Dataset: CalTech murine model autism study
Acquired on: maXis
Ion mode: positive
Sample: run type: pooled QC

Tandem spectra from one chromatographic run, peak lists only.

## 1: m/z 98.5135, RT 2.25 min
{"mass_to_charge": [87.0057, 96.0112], "abundance": [100, 51]}

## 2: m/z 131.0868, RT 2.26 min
{"mass_to_charge": [90.9025, 91.0676, 111.9678, 117.0668, 120.0331, 129.0708, 131.0860], "abundance": [7, 9, 9, 11, 19, 12, 100]}

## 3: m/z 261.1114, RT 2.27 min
{"mass_to_charge": [98.9779, 116.9921, 117.0651, 131.0048, 159.0768, 186.9884, 192.9118, 194.9681, 195.0168, 196.9709, 200.0640, 212.9855, 219.1056, 228.1044, 235.9997, 237.1169, 238.0010, 238.1137, 240.7751, 240.9222, 243.7727, 245.1371, 261.1145], "abundance": [5, 17, 5, 9, 5, 8, 5, 7, 6, 4, 9, 6, 13, 7, 7, 8, 5, 6, 7, 6, 6, 3, 100]}

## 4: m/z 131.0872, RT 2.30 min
{"mass_to_charge": [88.9533, 100.9895, 101.0199, 108.9106, 113.9641, 119.0159, 131.0866], "abundance": [6, 11, 9, 4, 14, 10, 100]}

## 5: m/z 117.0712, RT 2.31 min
{"mass_to_charge": [91.0569, 94.9917, 98.9873, 102.0202, 115.0544, 117.0715], "abundance": [6, 5, 3, 6, 11, 100]}

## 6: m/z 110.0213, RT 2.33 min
{"mass_to_charge": [78.0001, 86.0085, 87.0057, 87.0422, 94.0818, 95.0119, 96.0098, 97.0122, 99.0070, 99.0797, 104.0179, 108.0193], "abundance": [20, 14, 85, 12, 16, 44, 100, 18, 34, 6, 37, 23]}

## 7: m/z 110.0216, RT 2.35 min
{"mass_to_charge": [77.0020, 86.0087, 87.0067, 87.0994, 90.9480, 96.0113, 98.0147, 99.0137, 99.0514, 99.8606, 104.9852], "abundance": [16, 22, 100, 15, 13, 81, 15, 32, 5, 5, 19]}

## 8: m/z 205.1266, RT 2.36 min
{"mass_to_charge": [125.9885, 131.9702, 136.9334, 176.0213, 181.1268, 187.1170, 189.0965, 193.0789, 194.0157, 205.1248], "abundance": [10, 11, 11, 8, 8, 17, 6, 17, 12, 100]}

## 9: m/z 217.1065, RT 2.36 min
{"mass_to_charge": [115.0814, 129.0701, 129.9956, 132.1029, 133.9290, 147.0031, 150.9700, 150.9853, 155.9749, 156.0270, 173.9552, 174.9934, 177.0142, 192.9638, 192.9941, 193.0134, 193.0962, 210.9884, 217.1047], "abundance": [12, 9, 8, 12, 18, 12, 8, 11, 9, 9, 13, 8, 10, 8, 10, 14, 9, 7, 100]}

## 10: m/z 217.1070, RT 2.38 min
{"mass_to_charge": [126.9866, 130.0782, 133.9664, 147.1157, 150.9755, 151.9879, 155.0870, 155.9706, 169.1048, 173.9868, 175.9843, 176.9736, 177.0098, 191.9983, 192.0716, 192.9822, 193.0265, 193.9715, 194.9110, 204.9862, 207.0344, 212.9843, 217.1050], "abundance": [6, 10, 13, 8, 11, 10, 8, 5, 7, 6, 7, 10, 7, 8, 8, 6, 8, 9, 7, 9, 6, 12, 100]}

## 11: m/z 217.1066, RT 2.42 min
{"mass_to_charge": [98.9766, 111.9772, 132.9609, 133.9062, 133.9292, 134.9859, 135.9244, 147.9893, 150.9712, 158.0148, 161.9847, 173.9900, 174.9815, 192.9840, 199.0920, 213.9718, 217.1087], "abundance": [15, 10, 19, 5, 10, 10, 7, 17, 12, 11, 8, 35, 10, 21, 7, 9, 100]}

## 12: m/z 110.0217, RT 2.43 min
{"mass_to_charge": [86.0102, 87.0057, 95.0154, 96.0120, 98.0079, 98.0217, 99.0173, 99.9481, 104.8946, 105.0170, 110.0206], "abundance": [9, 100, 7, 52, 8, 14, 26, 8, 6, 7, 14]}

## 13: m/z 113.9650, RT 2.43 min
{"mass_to_charge": [90.9504, 108.9643, 113.9650], "abundance": [47, 9, 100]}

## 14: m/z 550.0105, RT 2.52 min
{"mass_to_charge": [95.0107, 115.9613, 160.0105, 167.9420, 177.1193, 229.9213, 247.9323, 297.8670, 316.8184, 341.9403, 342.1501, 345.0284, 412.9656, 433.9478, 436.1681, 454.9341, 455.9600, 456.9882, 472.9402, 475.5609, 488.9859, 498.5045, 525.9916, 526.5059, 526.9945, 528.0114, 539.5137, 548.2927], "abundance": [11, 33, 12, 11, 11, 18, 19, 12, 14, 10, 15, 12, 10, 13, 14, 11, 12, 11, 10, 12, 10, 10, 19, 35, 100, 11, 10, 16]}

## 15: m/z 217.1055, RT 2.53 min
{"mass_to_charge": [131.0832, 132.9573, 145.9860, 158.0162, 165.0118, 173.9864, 174.9838, 188.1077, 190.9955, 192.9736, 192.9940, 193.1002, 200.1057, 201.1122, 202.8187, 212.9929, 217.1066], "abundance": [6, 14, 5, 7, 5, 11, 5, 8, 7, 7, 5, 7, 5, 5, 5, 5, 100]}

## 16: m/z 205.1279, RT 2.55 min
{"mass_to_charge": [90.9480, 103.0186, 107.0811, 115.9648, 117.0752, 124.1149, 131.9636, 145.1027, 150.0558, 159.0856, 159.9738, 163.1146, 166.9855, 169.0699, 171.0319, 178.1236, 180.9861, 181.9996, 187.1140, 194.1009, 205.1284], "abundance": [4, 8, 5, 7, 6, 6, 10, 9, 10, 9, 7, 6, 6, 10, 9, 9, 7, 8, 21, 9, 100]}

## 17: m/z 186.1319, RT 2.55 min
{"mass_to_charge": [75.0250, 84.9614, 98.9771, 115.0798, 116.9750, 117.0674, 118.0313, 118.9804, 120.9549, 121.0314, 123.1197, 131.0015, 133.1065, 135.9661, 144.0957, 154.9912, 158.1197, 158.9846, 161.8853, 163.1147, 163.9677, 164.0318, 164.0633, 176.0151, 177.0247, 181.1348, 182.1279, 186.1333], "abundance": [11, 27, 9, 10, 8, 11, 12, 12, 10, 8, 9, 9, 16, 9, 14, 9, 10, 10, 9, 100, 9, 14, 17, 13, 12, 22, 19, 41]}

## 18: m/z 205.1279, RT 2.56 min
{"mass_to_charge": [113.1208, 121.0220, 123.9669, 131.0643, 145.1116, 148.9359, 163.0052, 163.0256, 187.1210, 205.1248], "abundance": [10, 9, 6, 6, 9, 10, 9, 8, 9, 100]}

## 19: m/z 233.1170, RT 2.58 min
{"mass_to_charge": [117.0720, 119.0161, 119.0851, 119.9580, 143.0590, 148.9936, 149.0124, 149.9444, 151.9327, 161.1272, 163.0288, 170.0644, 173.1338, 177.0208, 182.0145, 184.9561, 187.0582, 192.9769, 197.1635, 203.0957, 214.1454, 215.1696, 216.0323, 217.8661, 225.0700, 225.0913, 233.1161], "abundance": [6, 10, 9, 5, 4, 8, 6, 9, 10, 6, 6, 11, 6, 4, 9, 6, 6, 7, 13, 5, 5, 9, 10, 5, 5, 7, 100]}

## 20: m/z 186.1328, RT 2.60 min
{"mass_to_charge": [75.0280, 79.0165, 99.0599, 105.0551, 113.9652, 121.0011, 121.0687, 126.9637, 127.0953, 134.9756, 143.9968, 144.9984, 145.1074, 155.0719, 157.1033, 158.0143, 161.0985, 163.0552, 163.1180, 164.0343, 164.1162, 165.0112, 165.1032, 171.1167, 179.9844, 181.1291, 181.9796, 186.1320], "abundance": [11, 6, 6, 6, 6, 6, 6, 9, 10, 6, 8, 8, 6, 7, 12, 6, 7, 8, 100, 13, 12, 7, 7, 7, 8, 33, 6, 32]}

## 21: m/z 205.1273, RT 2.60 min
{"mass_to_charge": [116.9740, 122.0474, 123.0566, 127.0986, 133.1112, 139.9714, 143.9643, 145.1042, 149.1343, 163.1190, 167.9601, 176.9936, 181.1262, 182.9810, 187.1171, 188.0243, 194.2439, 200.9449, 201.0091, 205.1274], "abundance": [5, 5, 6, 4, 8, 8, 4, 6, 7, 14, 3, 6, 5, 6, 17, 5, 10, 6, 6, 100]}

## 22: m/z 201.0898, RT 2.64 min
{"mass_to_charge": [98.9770, 102.0912, 118.9442, 120.0574, 123.0833, 134.9837, 136.9525, 159.1168, 159.9447, 165.0627, 169.9522, 177.9507, 177.9871, 178.0164, 179.0382, 185.1512, 187.1087, 194.0345, 195.0177, 195.9704, 196.9901, 201.0904], "abundance": [20, 9, 9, 9, 13, 10, 12, 12, 7, 11, 14, 12, 18, 9, 12, 9, 11, 12, 11, 11, 12, 100]}

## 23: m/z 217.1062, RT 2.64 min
{"mass_to_charge": [87.9658, 91.0533, 92.9043, 115.0212, 123.0357, 129.0694, 142.0767, 149.9833, 172.9817, 176.1060, 181.1023, 187.0725, 189.9422, 191.9699, 193.1015, 195.0276, 213.0458, 217.1035], "abundance": [10, 11, 13, 11, 11, 8, 8, 23, 9, 10, 9, 9, 8, 8, 12, 18, 16, 100]}

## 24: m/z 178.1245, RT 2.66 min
{"mass_to_charge": [116.0013, 119.0509, 129.0726, 131.9775, 135.9229, 140.9918, 150.0159, 153.0412, 153.9378, 160.0987, 161.1044, 169.0183, 178.1229], "abundance": [7, 5, 6, 6, 6, 4, 3, 4, 15, 7, 4, 8, 100]}

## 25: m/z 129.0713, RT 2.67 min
{"mass_to_charge": [85.0395, 100.9935, 111.9701, 129.0707], "abundance": [8, 8, 5, 100]}

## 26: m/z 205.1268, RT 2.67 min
{"mass_to_charge": [76.0270, 103.0244, 107.0526, 110.0777, 115.0563, 115.9768, 125.9445, 129.0553, 129.0922, 133.0079, 145.0995, 162.0049, 163.0197, 163.1146, 181.1259, 187.1159, 205.1285], "abundance": [10, 9, 7, 8, 7, 9, 7, 9, 11, 5, 7, 6, 8, 27, 11, 18, 100]}

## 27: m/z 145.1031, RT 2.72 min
{"mass_to_charge": [75.0280, 86.0436, 98.0615, 113.9619, 116.0627, 117.0712, 118.0771, 122.0172, 123.9694, 130.0162, 130.0838, 131.0828, 145.1012], "abundance": [11, 4, 6, 7, 9, 25, 27, 9, 5, 9, 13, 9, 100]}

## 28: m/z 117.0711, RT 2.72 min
{"mass_to_charge": [74.9390, 85.0368, 115.0222, 115.0573, 117.0709], "abundance": [2, 3, 2, 3, 100]}

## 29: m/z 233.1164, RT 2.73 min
{"mass_to_charge": [105.0369, 118.0861, 131.0873, 132.0010, 162.0092, 176.1067, 180.0682, 188.9724, 191.9695, 192.9644, 193.0017, 202.0962, 202.2172, 212.9601, 215.0911, 221.9451, 233.1161], "abundance": [7, 10, 10, 5, 5, 10, 13, 7, 7, 6, 8, 7, 10, 5, 5, 11, 100]}

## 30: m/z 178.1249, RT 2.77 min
{"mass_to_charge": [119.0524, 130.0229, 131.0882, 132.0087, 132.0835, 134.9995, 142.0957, 160.1196, 161.0907, 161.1021, 165.0431, 167.0276, 174.9749, 178.1259], "abundance": [7, 6, 6, 5, 8, 4, 8, 8, 8, 8, 8, 7, 5, 100]}

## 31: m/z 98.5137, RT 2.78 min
{"mass_to_charge": [87.0069, 90.9485, 95.0118, 96.0107], "abundance": [100, 15, 21, 81]}

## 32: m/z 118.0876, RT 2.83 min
{"mass_to_charge": [86.0223, 94.9439, 115.0531, 118.0863], "abundance": [6, 5, 6, 100]}

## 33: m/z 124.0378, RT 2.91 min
{"mass_to_charge": [78.0325, 80.0508, 99.9501, 113.9667], "abundance": [34, 84, 34, 100]}

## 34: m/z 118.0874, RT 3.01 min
{"mass_to_charge": [89.0217, 90.9494, 92.9620, 94.9434, 98.0199, 98.9747, 118.0875], "abundance": [19, 9, 9, 8, 11, 7, 100]}

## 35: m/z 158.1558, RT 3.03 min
{"mass_to_charge": [115.9637, 116.9883, 117.9587, 124.9715, 126.9725, 131.0899, 133.0636, 135.9744, 140.9903, 142.9768, 147.9802, 152.9748, 155.0457, 158.1562], "abundance": [9, 10, 8, 5, 5, 10, 6, 5, 7, 9, 4, 5, 6, 100]}

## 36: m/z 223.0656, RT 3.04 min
{"mass_to_charge": [83.0237, 93.0718, 125.9655, 132.9593, 133.1001, 149.0479, 163.0363, 163.1246, 164.9822, 166.9818, 178.1224, 180.9766, 183.0000, 184.8854, 186.0761, 191.0006, 192.0001, 207.0331, 207.0902, 208.1959, 209.0119, 210.0224, 211.0141, 212.9719, 214.9764, 218.9855, 219.8752, 223.0653], "abundance": [1, 1, 1, 1, 1, 1, 1, 2, 1, 1, 1, 1, 1, 1, 2, 4, 1, 19, 1, 1, 8, 1, 4, 1, 1, 2, 2, 100]}

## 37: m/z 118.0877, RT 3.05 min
{"mass_to_charge": [116.9731, 117.0731, 117.9650, 118.0890], "abundance": [18, 33, 13, 100]}

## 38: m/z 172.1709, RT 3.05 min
{"mass_to_charge": [90.9063, 126.9660, 131.9292, 131.9530, 131.9686, 142.0547, 144.1317, 147.9420, 149.9418, 152.9631, 153.9581, 154.9682, 155.9785, 158.9789, 167.9545, 172.1712], "abundance": [2, 4, 3, 3, 7, 3, 3, 3, 6, 5, 3, 4, 4, 4, 7, 100]}

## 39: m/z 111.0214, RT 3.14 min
{"mass_to_charge": [79.0005, 82.9964, 87.0061, 88.0069, 96.0097, 97.0149, 99.0114, 99.9487, 100.0159, 105.0514, 106.0149], "abundance": [20, 22, 40, 89, 100, 21, 41, 22, 18, 8, 25]}

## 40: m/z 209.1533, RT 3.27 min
{"mass_to_charge": [125.9671, 129.0713, 133.9685, 135.9730, 143.9967, 150.0706, 161.0982, 179.1066, 191.0697, 191.1119, 191.9474, 193.1257, 194.9803], "abundance": [33, 47, 42, 45, 38, 100, 37, 35, 38, 28, 33, 93, 35]}

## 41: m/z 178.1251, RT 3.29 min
{"mass_to_charge": [74.9635, 116.9847, 119.0523, 136.8797, 137.9079, 149.0266, 153.9273, 155.0588, 159.1154, 161.0589, 163.0018, 165.9812, 171.9423, 178.1261], "abundance": [10, 10, 13, 5, 8, 9, 12, 13, 8, 11, 11, 5, 8, 100]}

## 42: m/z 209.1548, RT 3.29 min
{"mass_to_charge": [80.9506, 84.9649, 103.0329, 129.0691, 137.9712, 145.9658, 149.9495, 151.1079, 154.9542, 161.0823, 162.0131, 165.1614, 167.0139, 180.1096, 183.0338, 184.9629, 185.0218, 185.9984, 186.8831, 192.0664, 193.1195, 193.1461, 209.1565], "abundance": [12, 8, 5, 8, 9, 5, 10, 8, 9, 11, 8, 9, 12, 10, 13, 9, 10, 6, 12, 18, 15, 5, 100]}

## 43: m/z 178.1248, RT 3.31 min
{"mass_to_charge": [119.0466, 120.0519, 131.0038, 134.9850, 143.0841, 151.0726, 153.9350, 155.9384, 178.1235], "abundance": [12, 7, 7, 6, 6, 4, 10, 5, 100]}

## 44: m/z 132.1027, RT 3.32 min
{"mass_to_charge": [86.0986, 88.0061, 89.0043, 90.9480, 100.9464, 111.0225, 112.0233, 113.9652, 115.9643, 117.9655, 122.0259, 132.1043], "abundance": [100, 8, 12, 5, 8, 19, 10, 5, 6, 10, 13, 94]}

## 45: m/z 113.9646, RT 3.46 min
{"mass_to_charge": [79.0550, 90.9471, 99.0115, 109.0131, 113.9647], "abundance": [8, 3, 18, 7, 100]}

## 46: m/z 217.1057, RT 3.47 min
{"mass_to_charge": [83.0472, 117.0704, 135.0073, 136.9291, 136.9524, 142.9555, 150.9689, 168.0096, 169.9553, 174.9505, 175.9710, 176.0229, 187.0159, 191.9954, 192.9156, 193.9769, 210.9190, 217.1049], "abundance": [9, 7, 7, 5, 7, 7, 14, 6, 12, 6, 5, 6, 8, 4, 5, 5, 6, 100]}

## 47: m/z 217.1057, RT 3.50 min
{"mass_to_charge": [95.9742, 115.0582, 117.0116, 132.9610, 133.9260, 151.9385, 154.0327, 154.9898, 158.0139, 167.0281, 174.9585, 175.9037, 194.0724, 194.9899, 204.9824, 210.9261, 217.1066], "abundance": [4, 8, 5, 5, 12, 7, 6, 4, 6, 7, 20, 4, 5, 6, 3, 4, 100]}

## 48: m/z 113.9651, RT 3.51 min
{"mass_to_charge": [90.9509, 96.9723, 99.0223, 100.0086, 113.9640], "abundance": [24, 10, 17, 12, 100]}

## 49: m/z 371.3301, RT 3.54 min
{"mass_to_charge": [120.9150, 122.8911, 125.0657, 129.1065, 157.1252, 179.0859, 192.9942, 195.0334, 199.0212, 206.8176, 247.0254, 260.8650, 268.2087, 268.2665, 269.2697, 273.0780, 273.8906, 287.9489, 291.0066, 292.3190, 303.1640, 305.8506, 324.1457, 329.0058, 330.1440, 340.8308, 369.1881, 371.3285], "abundance": [6, 3, 4, 3, 7, 4, 5, 4, 6, 5, 4, 5, 4, 100, 18, 6, 3, 4, 5, 5, 6, 3, 5, 6, 5, 4, 5, 29]}

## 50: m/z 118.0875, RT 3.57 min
{"mass_to_charge": [94.9443, 112.9579, 115.0535, 118.0875], "abundance": [11, 9, 12, 100]}

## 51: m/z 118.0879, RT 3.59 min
{"mass_to_charge": [94.9430, 118.0871], "abundance": [8, 100]}
